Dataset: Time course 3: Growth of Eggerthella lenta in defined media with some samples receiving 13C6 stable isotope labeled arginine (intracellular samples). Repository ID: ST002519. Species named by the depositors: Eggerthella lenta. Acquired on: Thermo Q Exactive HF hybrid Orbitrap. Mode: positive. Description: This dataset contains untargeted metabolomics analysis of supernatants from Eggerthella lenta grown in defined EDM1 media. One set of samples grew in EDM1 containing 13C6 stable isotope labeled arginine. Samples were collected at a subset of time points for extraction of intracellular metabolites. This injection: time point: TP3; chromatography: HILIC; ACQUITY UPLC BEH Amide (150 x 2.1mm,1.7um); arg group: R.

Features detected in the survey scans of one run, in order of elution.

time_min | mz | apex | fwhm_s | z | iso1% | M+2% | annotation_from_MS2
1.45 | 158.027 | 7.3e6 | 4 | - | - | - |
1.45 | 103.956 | 2.6e6 | 4 | - | - | - |
1.46 | 100.076 | 3.0e6 | 9 | - | - | - |
1.46 | 96.044 | 1.2e6 | 7 | - | - | - |
1.46 | 214.080 | 1.0e6 | 14 | - | - | - |
1.47 | 187.144 | 1.3e6 | 11 | 1 | 11 | - |
1.47 | 118.086 | 1.3e6 | 7 | - | - | - |
1.51 | 198.149 | 1.2e6 | 5 | 1 | 12 | - |
1.52 | 141.959 | 3.9e7 | 3 | - | - | - |
1.52 | 144.982 | 2.2e7 | 6 | - | - | - |
1.52 | 146.980 | 9.3e6 | 6 | - | - | - |
1.55 | 158.027 | 7.4e6 | 25 | - | - | - |
1.57 | 141.959 | 3.8e7 | 10 | - | - | - |
1.57 | 223.989 | 1.2e6 | 94 | - | - | - |
1.58 | 79.021 | 8.3e5 | 2 | - | - | - |
1.60 | 188.128 | 1.8e6 | 3 | 1 | 9 | - | C9H18NO3+
1.61 | 170.118 | 4.4e6 | 3 | 1 | 10 | - |
1.62 | 97.969 | 8.1e6 | 3 | - | - | - |
1.62 | 79.021 | 1.0e6 | 3 | - | - | - |
1.63 | 144.982 | 1.8e7 | 9 | - | - | - |
1.63 | 146.980 | 8.1e6 | 7 | - | - | - |
1.63 | 298.347 | 8.4e5 | 3 | 1 | 21 | - |
1.66 | 195.123 | 6.6e6 | 7 | 1 | 8 | - |
1.66 | 100.076 | 2.7e6 | 4 | - | - | - |
1.66 | 206.995 | 7.4e5 | 5 | - | - | - |
1.69 | 168.123 | 7.2e5 | 6 | - | - | - |
1.71 | 304.300 | 8.4e5 | 3 | 1 | 22 | - |
1.72 | 256.176 | 7.5e5 | 9 | 1 | 13 | - |
1.73 | 100.076 | 2.8e6 | 13 | - | - | - |
1.73 | 239.149 | 1.3e6 | 9 | 1 | 9 | - |
1.73 | 114.091 | 1.0e6 | 2 | - | - | - |
1.74 | 141.959 | 3.5e7 | 3 | - | - | - |
1.74 | 146.980 | 8.0e6 | 3 | - | - | - |
1.74 | 118.086 | 1.3e6 | 17 | - | - | - |
1.77 | 256.300 | 1.2e7 | 3 | 1 | 18 | 1 | C17H38N+
1.77 | 139.050 | 1.0e6 | 4 | 1 | 7 | - |
1.77 | 300.202 | 9.4e5 | 6 | - | - | - |
1.78 | 118.065 | 4.6e6 | 37 | - | - | - |
1.81 | 141.959 | 3.7e7 | 7 | - | - | - |
1.81 | 146.980 | 8.0e6 | 9 | - | - | - |
1.81 | 113.964 | 3.7e6 | 14 | - | - | - |
1.81 | 114.091 | 9.4e5 | 36 | - | - | - | C6H12NO+
1.89 | 118.086 | 1.2e6 | 10 | - | - | - |
1.90 | 123.100 | 4.3e6 | 4 | 1 | 4 | - |
1.93 | 100.076 | 2.7e6 | 6 | - | - | - |
1.93 | 246.153 | 2.1e6 | 10 | 1 | 13 | 5 |
1.97 | 146.980 | 7.3e6 | 9 | - | - | - |
1.97 | 103.956 | 1.7e6 | 6 | - | - | - |
2.01 | 141.959 | 3.2e7 | 4 | - | - | - |
2.02 | 100.076 | 2.7e6 | 7 | - | - | - |
2.04 | 98.512 | 8.6e5 | 3 | - | - | - |
2.06 | 141.959 | 2.8e7 | 13 | - | - | - |
2.06 | 199.976 | 4.5e6 | 7 | 1 | 4 | 11 |
2.06 | 113.964 | 3.3e6 | 14 | - | - | - |
2.07 | 158.949 | 1.3e6 | 7 | - | - | - |
2.07 | 299.913 | 9.8e5 | 8 | 1 | 10 | - |
2.07 | 105.954 | 7.1e5 | 67 | - | - | - |
2.08 | 158.027 | 6.4e6 | 40 | - | - | - |
2.11 | 144.982 | 1.5e7 | 20 | - | - | - |
2.11 | 146.980 | 6.9e6 | 20 | - | - | - |
2.12 | 103.956 | 1.5e6 | 9 | - | - | - |
2.15 | 130.159 | 1.9e6 | 10 | - | - | - |
2.16 | 100.076 | 2.8e6 | 16 | - | - | - |
2.25 | 103.956 | 1.4e6 | 8 | - | - | - |
2.27 | 98.512 | 8.8e5 | 3 | - | - | - |
2.33 | 113.964 | 3.2e6 | 8 | - | - | - |
2.40 | 118.086 | 1.1e6 | 4 | - | - | - |
2.41 | 141.959 | 2.6e7 | 3 | - | - | - |
2.41 | 402.358 | 1.5e6 | 4 | 1 | 27 | 3 | C23H48NO4+
2.42 | 144.982 | 1.3e7 | 8 | - | - | - |
2.47 | 130.159 | 1.1e7 | 5 | 1 | 8 | - |
2.47 | 100.076 | 2.8e6 | 10 | - | - | - |
2.47 | 304.285 | 1.2e6 | 6 | 1 | 17 | - | C17H38NO3+
2.50 | 113.964 | 3.0e6 | 33 | - | - | - |
2.50 | 285.290 | 7.1e5 | 4 | 1 | 19 | - |
2.50 | 141.959 | 2.6e7 | 5 | - | - | - |
2.50 | 118.086 | 1.1e6 | 6 | - | - | - |
2.54 | 118.065 | 4.1e6 | 32 | - | - | - |
2.54 | 214.080 | 9.9e5 | 11 | - | - | - |
2.55 | 144.982 | 1.2e7 | 14 | - | - | - |
2.55 | 97.969 | 5.6e6 | 15 | - | - | - |
2.55 | 146.980 | 5.4e6 | 15 | - | - | - |
2.55 | 72.081 | 8.7e5 | 56 | - | - | - |
2.56 | 141.959 | 2.6e7 | 5 | - | - | - |
2.61 | 98.512 | 9.6e5 | 10 | - | - | - |
2.65 | 288.290 | 2.1e6 | 4 | 1 | 18 | - |
2.68 | 61.040 | 1.6e6 | 3 | - | - | - |
2.69 | 160.965 | 7.6e5 | 5 | - | - | - |
2.69 | 118.086 | 1.3e6 | 41 | - | - | - |
2.70 | 61.040 | 1.7e6 | 4 | - | - | - |
2.76 | 141.959 | 2.5e7 | 5 | - | - | - |
2.76 | 244.264 | 2.3e6 | 5 | 1 | 16 | - |
2.82 | 299.306 | 8.3e5 | 5 | 1 | 22 | - |
2.83 | 158.027 | 6.3e6 | 20 | - | - | - |
2.83 | 97.969 | 5.1e6 | 9 | - | - | - |
2.83 | 103.956 | 1.1e6 | 19 | - | - | - |
2.90 | 141.959 | 2.4e7 | 4 | - | - | - |
2.90 | 144.982 | 1.0e7 | 3 | - | - | - |
2.90 | 146.980 | 4.5e6 | 3 | - | - | - |
2.91 | 329.317 | 1.0e6 | 5 | 1 | 20 | - |
2.94 | 118.065 | 3.9e6 | 4 | - | - | - |
2.97 | 141.959 | 2.5e7 | 6 | - | - | - |
2.97 | 144.982 | 1.1e7 | 6 | - | - | - |
2.97 | 97.969 | 5.4e6 | 6 | - | - | - |
2.97 | 146.980 | 4.7e6 | 6 | - | - | - |
2.98 | 199.189 | 1.7e6 | 346 | - | - | - |
3.03 | 271.275 | 9.1e5 | 6 | 1 | 17 | - | C16H35N2O+
3.07 | 146.980 | 4.3e6 | 42 | - | - | - |
3.18 | 141.959 | 2.2e7 | 11 | - | - | - |
3.18 | 301.285 | 2.3e6 | 6 | 1 | 18 | 1 |
3.21 | 97.969 | 5.1e6 | 12 | - | - | - |
3.22 | 138.092 | 9.4e6 | 14 | 1 | 8 | - | C8H12NO+
3.22 | 142.086 | 7.3e5 | 235 | - | - | - |
3.23 | 144.982 | 9.5e6 | 42 | - | - | - |
3.27 | 158.027 | 6.1e6 | 8 | - | - | - |
3.27 | 97.969 | 5.0e6 | 3 | - | - | - |
3.27 | 113.964 | 2.8e6 | 23 | - | - | - |
3.29 | 100.076 | 2.8e6 | 48 | - | - | - |
3.30 | 72.081 | 8.0e5 | 12 | - | - | - |
3.32 | 97.969 | 4.7e6 | 5 | - | - | - |
3.39 | 158.027 | 5.9e6 | 4 | - | - | - |
3.40 | 102.128 | 2.1e6 | 9 | 1 | 8 | - | C6H16N+
3.40 | 72.081 | 7.2e5 | 4 | - | - | - |
3.45 | 118.065 | 3.5e6 | 5 | - | - | - |
3.48 | 141.959 | 2.0e7 | 5 | - | - | - |
3.55 | 141.959 | 2.1e7 | 7 | - | - | - |
3.55 | 158.027 | 5.9e6 | 5 | - | - | - |
3.55 | 97.969 | 4.8e6 | 32 | - | - | - |
3.56 | 118.065 | 4.0e6 | 8 | - | - | - |
3.56 | 118.086 | 1.1e6 | 26 | - | - | - |
3.57 | 98.512 | 8.6e5 | 7 | - | - | - |
3.57 | 72.081 | 7.5e5 | 5 | - | - | - |
3.61 | 113.964 | 2.2e6 | 5 | - | - | - |
3.63 | 88.112 | 8.1e5 | 9 | 1 | 7 | - |
3.64 | 72.081 | 7.0e5 | 8 | - | - | - |
3.68 | 118.065 | 4.0e6 | 9 | - | - | - |
3.73 | 118.123 | 1.5e6 | 2 | - | - | - | C6H16NO+
3.73 | 98.512 | 8.0e5 | 8 | - | - | - |
3.73 | 72.081 | 7.0e5 | 6 | - | - | - |
3.74 | 118.065 | 4.0e6 | 22 | 1 | 1 | - |
3.80 | 141.959 | 2.1e7 | 5 | - | - | - |
3.80 | 144.982 | 7.4e6 | 5 | - | - | - |
3.80 | 118.123 | 7.3e6 | 6 | 1 | 6 | - | C6H16NO+
3.81 | 146.981 | 3.2e6 | 24 | - | - | - |
3.81 | 100.076 | 2.8e6 | 72 | - | - | - |
3.81 | 113.964 | 2.5e6 | 6 | - | - | - |
3.87 | 141.959 | 1.9e7 | 4 | - | - | - |
3.93 | 158.027 | 6.1e6 | 22 | - | - | - |
3.98 | 141.959 | 2.0e7 | 13 | - | - | - |
3.98 | 144.982 | 7.0e6 | 17 | - | - | - |
3.98 | 97.969 | 4.4e6 | 8 | - | - | - |
3.99 | 103.956 | 7.7e5 | 45 | - | - | - |
3.99 | 72.081 | 7.4e5 | 33 | - | - | - |
4.01 | 158.027 | 6.1e6 | 4 | - | - | - |
4.09 | 97.969 | 4.2e6 | 4 | - | - | - |
4.14 | 141.959 | 2.2e7 | 8 | - | - | - |
4.14 | 144.982 | 6.0e6 | 8 | - | - | - |
4.27 | 69.045 | 8.0e5 | 5 | - | - | - |
4.28 | 158.027 | 6.7e6 | 25 | - | - | - |
4.30 | 69.045 | 1.0e6 | 4 | 1 | 4 | - |
4.31 | 146.980 | 3.0e6 | 13 | - | - | - |
4.32 | 141.959 | 2.8e7 | 8 | - | - | - |
4.32 | 144.982 | 6.2e6 | 5 | - | - | - |
4.32 | 97.969 | 6.1e6 | 15 | - | - | - |
4.32 | 113.964 | 3.5e6 | 13 | - | - | - |
4.32 | 331.205 | 3.2e6 | 20 | - | - | - | C16H31N2O3S+
4.32 | 158.118 | 2.1e6 | 252 | 1 | 10 | - | C8H16NO2+
4.43 | 97.969 | 6.4e6 | 4 | - | - | - |
4.44 | 141.959 | 3.0e7 | 6 | - | - | - |
4.44 | 144.982 | 6.0e6 | 6 | - | - | - |
4.44 | 72.937 | 7.7e5 | 15 | - | - | - |
4.47 | 141.959 | 3.2e7 | 4 | - | - | - |
4.47 | 97.969 | 7.1e6 | 3 | - | - | - |
4.49 | 144.982 | 6.3e6 | 3 | - | - | - |
4.54 | 141.959 | 3.2e7 | 3 | - | - | - |
4.54 | 97.969 | 7.3e6 | 10 | - | - | - |
4.54 | 328.916 | 2.0e6 | 61 | - | - | - |
4.54 | 118.086 | 1.2e6 | 49 | - | - | - |
4.55 | 158.027 | 6.5e6 | 19 | - | - | - |
4.55 | 100.076 | 2.8e6 | 23 | - | - | - |
4.55 | 72.937 | 8.2e5 | 10 | - | - | - |
4.55 | 116.071 | 8.0e5 | 65 | - | - | - |
4.56 | 144.982 | 6.3e6 | 13 | - | - | - |
4.56 | 118.065 | 4.2e6 | 41 | 1 | 1 | - |
4.56 | 146.981 | 2.8e6 | 60 | - | - | - |
4.56 | 143.959 | 8.0e5 | 31 | - | - | - |
4.68 | 141.959 | 3.1e7 | 5 | - | - | - |
4.74 | 118.123 | 1.1e7 | 5 | 1 | 6 | - |
4.74 | 138.996 | 3.1e6 | 52 | 1 | 4 | 16 |
4.74 | 98.512 | 1.2e6 | 5 | - | - | - |
4.75 | 141.959 | 3.4e7 | 7 | - | - | - |
4.75 | 97.969 | 7.7e6 | 30 | - | - | - |
4.78 | 72.937 | 7.9e5 | 34 | - | - | - |
4.78 | 287.889 | 4.7e6 | 61 | - | - | - |
4.78 | 113.964 | 4.0e6 | 12 | - | - | - |
4.78 | 98.512 | 1.4e6 | 3 | - | - | - |
4.79 | 116.071 | 7.9e5 | 16 | - | - | - |
4.81 | 158.027 | 7.1e6 | 15 | - | - | - |
4.81 | 214.080 | 9.9e5 | 27 | - | - | - |
4.85 | 113.964 | 3.8e6 | 4 | - | - | - |
4.90 | 144.982 | 5.6e6 | 7 | - | - | - |
4.91 | 100.112 | 1.1e7 | 2 | - | - | - | Cyclohexylamine, C6H13N [M+H]+
4.91 | 110.020 | 8.0e5 | 19 | - | - | - |
4.93 | 113.964 | 3.6e6 | 6 | - | - | - |
4.93 | 83.086 | 1.0e6 | 2 | - | - | - | C6H11+
4.94 | 100.112 | 4.0e7 | 2 | 1 | 0 | - | Cyclohexylamine, C6H13N [M+H]+
4.95 | 101.116 | 3.3e6 | 5 | 1 | 3 | - |
4.95 | 178.144 | 1.9e6 | 6 | 1 | 9 | - | C8H20NO3+
4.95 | 83.086 | 1.5e6 | 4 | 1 | 7 | - | C6H11+
4.99 | 141.959 | 2.8e7 | 6 | - | - | - |
4.99 | 118.065 | 4.1e6 | 13 | 1 | 1 | - |
4.99 | 98.512 | 1.9e6 | 13 | - | - | - |
4.99 | 110.020 | 7.9e5 | 6 | - | - | - |
5.00 | 113.964 | 3.5e6 | 4 | - | - | - |
5.00 | 116.071 | 8.6e5 | 17 | - | - | - |
5.01 | 100.076 | 2.6e6 | 53 | - | - | - |
5.03 | 89.042 | 4.3e6 | 3 | 1 | 6 | 5 | C4H9S+
5.05 | 106.069 | 3.8e6 | 4 | 1 | 3 | 4 | C4H12NS+
5.05 | 98.512 | 2.0e6 | 4 | - | - | - |
5.06 | 110.020 | 8.7e5 | 20 | - | - | - |
5.08 | 334.223 | 7.7e5 | 4 | 1 | 19 | - |
5.11 | 141.959 | 2.3e7 | 6 | - | - | - |
5.11 | 104.107 | 1.2e7 | 5 | 1 | 5 | - | C5H14NO [M]+
5.11 | 158.027 | 6.7e6 | 7 | - | - | - |
5.11 | 113.964 | 3.0e6 | 5 | - | - | - |
5.11 | 98.512 | 2.0e6 | 4 | - | - | - |
5.11 | 60.045 | 7.1e5 | 53 | 1 | 4 | - |
5.14 | 146.118 | 1.5e7 | 4 | 1 | 7 | - | C7H16NO2+
5.15 | 158.027 | 6.7e6 | 2 | - | - | - |
5.15 | 113.964 | 2.8e6 | 3 | - | - | - |
5.16 | 144.982 | 4.4e6 | 42 | - | - | - |
5.17 | 98.512 | 2.1e6 | 4 | - | - | - |
5.18 | 85.076 | 7.4e6 | 2 | 1 | 5 | - |
5.19 | 302.196 | 8.6e5 | 4 | 1 | 15 | - |
5.21 | 158.027 | 6.4e6 | 4 | - | - | - |
5.21 | 118.065 | 4.3e6 | 13 | - | - | - |
5.21 | 60.045 | 7.9e5 | 4 | - | - | - |
5.24 | 158.154 | 9.9e5 | 5 | 1 | 9 | - |
5.24 | 60.045 | 7.6e5 | 19 | - | - | - |
5.25 | 124.087 | 9.8e5 | 65 | - | - | - | C6H10N3+
5.25 | 72.081 | 8.1e5 | 54 | - | - | - |
5.27 | 116.071 | 1.0e6 | 12 | - | - | - |
5.30 | 98.512 | 1.7e6 | 5 | - | - | - |
5.31 | 118.065 | 4.2e6 | 8 | - | - | - |
5.34 | 98.512 | 1.7e6 | 8 | - | - | - |
5.34 | 116.071 | 9.7e5 | 3 | - | - | - |
5.40 | 202.180 | 3.0e6 | 4 | 1 | 11 | - | 4-Hydroxy-1-(2-hydroxyethyl)-2,2,6,6-tetramethylpiperidine, C11H23NO2 [M+H]+
5.42 | 127.073 | 1.1e6 | 3 | 1 | 3 | - |
5.43 | 113.964 | 2.0e6 | 11 | - | - | - |
5.45 | 98.512 | 1.4e6 | 8 | - | - | - |
5.47 | 116.071 | 9.1e5 | 7 | - | - | - |
5.52 | 141.959 | 1.4e7 | 5 | - | - | - |
5.52 | 77.039 | 7.0e5 | 10 | 1 | 9 | - |
5.52 | 158.027 | 6.9e6 | 19 | - | - | - |
5.55 | 60.045 | 7.2e5 | 2 | - | - | - |
5.56 | 113.964 | 1.6e6 | 4 | - | - | - |
5.56 | 118.086 | 1.5e6 | 51 | - | - | - |
5.56 | 72.081 | 7.0e5 | 10 | 1 | 6 | - |
5.59 | 158.027 | 6.1e6 | 4 | - | - | - |
5.63 | 70.065 | 8.6e5 | 2 | - | - | - |
5.64 | 88.076 | 2.0e6 | 4 | 1 | 4 | - | C4H10NO+
5.65 | 87.092 | 9.9e5 | 5 | - | - | - |
5.65 | 199.181 | 7.7e5 | 5 | 1 | 8 | - |
5.67 | 112.087 | 3.2e6 | 4 | 1 | 6 | - | C5H10N3+
5.67 | 70.065 | 2.9e6 | 3 | 1 | 4 | - |
5.67 | 131.101 | 1.3e6 | 5 | - | - | - |
5.69 | 185.165 | 1.4e6 | 3 | 1 | 12 | - | C10H21N2O+
5.70 | 113.964 | 1.4e6 | 24 | - | - | - |
5.70 | 87.092 | 9.4e5 | 3 | - | - | - |
5.70 | 98.512 | 7.8e5 | 4 | - | - | - |
5.71 | 70.065 | 1.4e6 | 4 | - | - | - |
5.71 | 279.182 | 1.0e6 | 4 | 1 | 12 | - | C14H23N4O2+
5.72 | 158.027 | 6.8e6 | 7 | - | - | - |
5.77 | 222.116 | 2.4e6 | 3 | 1 | 10 | 5 |
5.82 | 162.113 | 1.6e6 | 6 | 1 | 6 | 2 | C7H16NO3+
5.83 | 97.969 | 1.6e6 | 16 | - | - | - |
5.83 | 87.092 | 1.0e6 | 13 | - | - | - |
5.85 | 158.027 | 6.5e6 | 7 | - | - | - |
5.86 | 275.143 | 1.6e6 | 9 | 1 | 13 | - | C12H23N2O3S+
5.93 | 100.076 | 2.6e6 | 42 | - | - | - |
5.93 | 116.071 | 8.0e5 | 3 | - | - | - | C5H9NO2 [M+H]+
5.96 | 116.071 | 9.6e5 | 8 | - | - | - | C5H9NO2 [M+H]+
6.04 | 158.027 | 6.8e6 | 14 | - | - | - |
6.08 | 224.128 | 1.3e6 | 4 | 1 | 12 | - | C12H18NO3+
6.09 | 97.969 | 1.0e6 | 9 | - | - | - |
6.09 | 116.071 | 8.3e5 | 5 | - | - | - |
6.13 | 158.027 | 6.8e6 | 14 | - | - | - |
6.13 | 87.092 | 1.2e6 | 4 | - | - | - |
6.13 | 77.039 | 7.2e5 | 9 | - | - | - |
6.16 | 116.082 | 3.5e6 | 2 | 1 | 6 | - |
6.17 | 243.183 | 1.2e6 | 7 | 2 | 28 | - |
6.18 | 60.056 | 6.5e6 | 2 | 1 | 4 | - |
6.19 | 97.969 | 7.6e5 | 4 | 1 | 2 | - |
6.20 | 60.056 | 1.9e7 | 4 | 1 | 1 | - |
6.21 | 60.056 | 1.9e7 | 3 | 1 | 2 | - |
6.27 | 76.076 | 1.1e6 | 4 | 1 | 4 | - |
6.30 | 116.071 | 1.0e6 | 10 | - | - | - |
6.38 | 77.039 | 7.2e5 | 3 | - | - | - |
6.39 | 158.027 | 6.6e6 | 5 | - | - | - |
6.43 | 164.128 | 9.5e6 | 4 | 1 | 8 | - | C7H18NO3+
6.48 | 158.027 | 6.1e6 | 5 | - | - | - |
6.53 | 214.085 | 1.8e6 | 9 | - | - | - |
6.53 | 150.113 | 1.1e6 | 5 | 1 | 8 | - |
6.54 | 116.071 | 1.0e6 | 12 | - | - | - | C5H9NO2 [M+H]+
6.54 | 77.039 | 7.0e5 | 4 | - | - | - |
6.55 | 100.076 | 1.9e6 | 3 | - | - | - |
6.55 | 87.092 | 1.8e6 | 37 | - | - | - | C4H11N2+
6.61 | 158.027 | 6.7e6 | 15 | - | - | - |
6.61 | 116.071 | 1.0e6 | 10 | - | - | - | C5H9NO2 [M+H]+
6.68 | 100.076 | 1.6e6 | 3 | - | - | - |
6.71 | 214.085 | 2.3e6 | 5 | - | - | - |
6.77 | 158.027 | 5.9e6 | 4 | - | - | - |
6.77 | 141.001 | 2.5e6 | 44 | - | - | - |
6.77 | 214.080 | 1.2e6 | 33 | 1 | 7 | - |
6.77 | 116.071 | 1.0e6 | 9 | - | - | - |
6.79 | 188.071 | 5.8e6 | 4 | 1 | 11 | - |
6.81 | 103.054 | 1.4e6 | 4 | 1 | 9 | - |
6.82 | 166.086 | 6.9e7 | 4 | 1 | 10 | - | Phenylalanine, C9H11NO2 [M+H]+
6.82 | 120.081 | 2.1e7 | 4 | 1 | 8 | - | C8H10N+
6.82 | 241.998 | 4.1e6 | 3 | 1 | 9 | 14 |
6.83 | 158.027 | 5.5e6 | 10 | - | - | - |
6.84 | 252.046 | 7.2e6 | 6 | 1 | 10 | 9 |
6.86 | 290.848 | 1.8e6 | 8 | 1 | 4 | 28 |
6.86 | 206.886 | 1.8e6 | 5 | 1 | 3 | 25 |
6.87 | 122.925 | 1.1e7 | 5 | 1 | 1 | 16 |
6.88 | 116.071 | 1.0e6 | 5 | - | - | - |
6.92 | 132.102 | 8.5e7 | 2 | 1 | 17 | 1 |
6.94 | 208.014 | 1.2e6 | 3 | 1 | 7 | 13 |
6.95 | 133.099 | 8.3e5 | 4 | 1 | 6 | - |
6.97 | 106.086 | 3.4e6 | 4 | 1 | 5 | - | Diethanolamine, C4H11NO2 [M+H]+
6.97 | 132.107 | 1.4e6 | 4 | - | - | - |
6.97 | 116.071 | 1.4e6 | 12 | - | - | - |
6.97 | 72.081 | 7.2e5 | 9 | - | - | - |
7.01 | 158.027 | 5.2e6 | 8 | - | - | - |
7.13 | 132.102 | 6.7e7 | 4 | 1 | 0 | - |
7.13 | 158.027 | 5.1e6 | 20 | - | - | - |
7.13 | 118.086 | 4.6e6 | 5 | 1 | 5 | - |
7.13 | 133.105 | 4.6e6 | 4 | 1 | 2 | - |
7.15 | 115.087 | 1.6e6 | 4 | 1 | 5 | - | C5H11N2O+
7.18 | 115.087 | 1.5e6 | 13 | 1 | 5 | - | C5H11N2O+
7.22 | 214.085 | 1.2e6 | 10 | - | - | - |
7.35 | 150.058 | 2.2e7 | 3 | 1 | 6 | 4 | Methionine, C5H11NO2S [M+H]+
7.35 | 133.032 | 4.3e6 | 3 | 1 | 5 | 4 | C5H9O2S+
7.35 | 104.053 | 1.3e6 | 3 | 1 | 4 | 5 | C4H10NS+
7.40 | 118.065 | 2.5e6 | 13 | - | - | - |
7.40 | 115.087 | 7.9e5 | 3 | - | - | - | C5H11N2O+
7.42 | 118.086 | 1.8e6 | 4 | - | - | - |
7.42 | 100.076 | 1.3e6 | 3 | - | - | - |
7.43 | 116.071 | 8.2e5 | 5 | - | - | - |
7.47 | 214.085 | 1.4e6 | 6 | - | - | - |
7.48 | 158.027 | 4.3e6 | 9 | - | - | - |
7.55 | 146.093 | 1.4e6 | 4 | 1 | 4 | - | 4-guanidinobutanoic acid, C5H11N3O2 [M+H]+
7.57 | 116.071 | 2.4e6 | 9 | - | - | - |
7.62 | 70.065 | 2.7e6 | 3 | - | - | - |
7.63 | 72.081 | 2.4e6 | 3 | - | - | - |
7.63 | 160.035 | 1.6e6 | 3 | - | - | - |
7.63 | 115.087 | 9.2e5 | 21 | - | - | - | C5H11N2O+
7.64 | 116.073 | 1.3e6 | 4 | - | - | - |
7.65 | 182.081 | 8.1e5 | 6 | 1 | 9 | - | C9H12NO3+
7.66 | 70.065 | 4.9e6 | 4 | - | - | - |
7.66 | 236.072 | 1.2e6 | 7 | 1 | 11 | 5 |
7.67 | 90.977 | 1.9e6 | 6 | - | - | - |
7.67 | 116.066 | 1.0e6 | 4 | - | - | - |
7.68 | 162.050 | 3.1e6 | 4 | 1 | 5 | - |
7.68 | 226.952 | 3.1e6 | 6 | 1 | 3 | 1 |
7.68 | 228.022 | 1.0e6 | 6 | - | - | - |
7.68 | 158.964 | 7.3e5 | 6 | - | - | - |
7.69 | 118.086 | 3.2e7 | 7 | 1 | 6 | - |
7.69 | 72.081 | 8.4e6 | 6 | 1 | 4 | - |
7.69 | 70.065 | 7.4e6 | 5 | - | - | - |
7.69 | 160.035 | 6.2e6 | 5 | 1 | 5 | - |
7.71 | 116.071 | 2.1e8 | 7 | 1 | 0 | - |
7.71 | 117.074 | 1.2e7 | 7 | 1 | 7 | 1 |
7.71 | 158.093 | 1.5e6 | 6 | 1 | 7 | - |
7.72 | 70.065 | 8.2e6 | 2 | 1 | 4 | - |
7.77 | 72.081 | 2.4e6 | 3 | - | - | - |
7.81 | 158.027 | 5.8e6 | 14 | - | - | - |
7.82 | 87.092 | 7.8e5 | 6 | - | - | - |
7.84 | 122.081 | 7.0e6 | 4 | 1 | 4 | - |
7.84 | 72.081 | 1.5e6 | 4 | - | - | - |
7.86 | 116.071 | 5.0e6 | 7 | - | - | - |
7.91 | 158.027 | 6.1e6 | 6 | - | - | - |
7.91 | 141.001 | 2.7e6 | 31 | - | - | - |
7.94 | 116.071 | 3.6e6 | 3 | - | - | - |
7.94 | 87.092 | 7.1e5 | 9 | - | - | - |
7.99 | 152.071 | 1.8e6 | 8 | 1 | 9 | - | C8H10NO2+
8.00 | 158.027 | 6.2e6 | 16 | - | - | - |
8.00 | 141.001 | 2.6e6 | 14 | - | - | - |
8.00 | 77.039 | 7.2e5 | 10 | - | - | - |
8.01 | 90.055 | 7.3e5 | 3 | 1 | 4 | - |
8.04 | 217.130 | 9.5e5 | 3 | 1 | 9 | - |
8.08 | 214.085 | 1.8e6 | 14 | - | - | - |
8.16 | 141.001 | 2.6e6 | 3 | - | - | - |
8.19 | 100.076 | 1.9e6 | 2 | - | - | - |
8.19 | 120.066 | 7.3e7 | 3 | 1 | 0 | 1 | C4H10NO3+
8.19 | 102.055 | 1.1e7 | 3 | 1 | 5 | 1 |
8.19 | 74.060 | 6.6e6 | 2 | 1 | 3 | - |
8.19 | 121.069 | 3.2e6 | 3 | 1 | 2 | - |
8.19 | 142.048 | 2.7e6 | 3 | 1 | 4 | - |
8.19 | 175.108 | 1.0e6 | 3 | 1 | 9 | - |
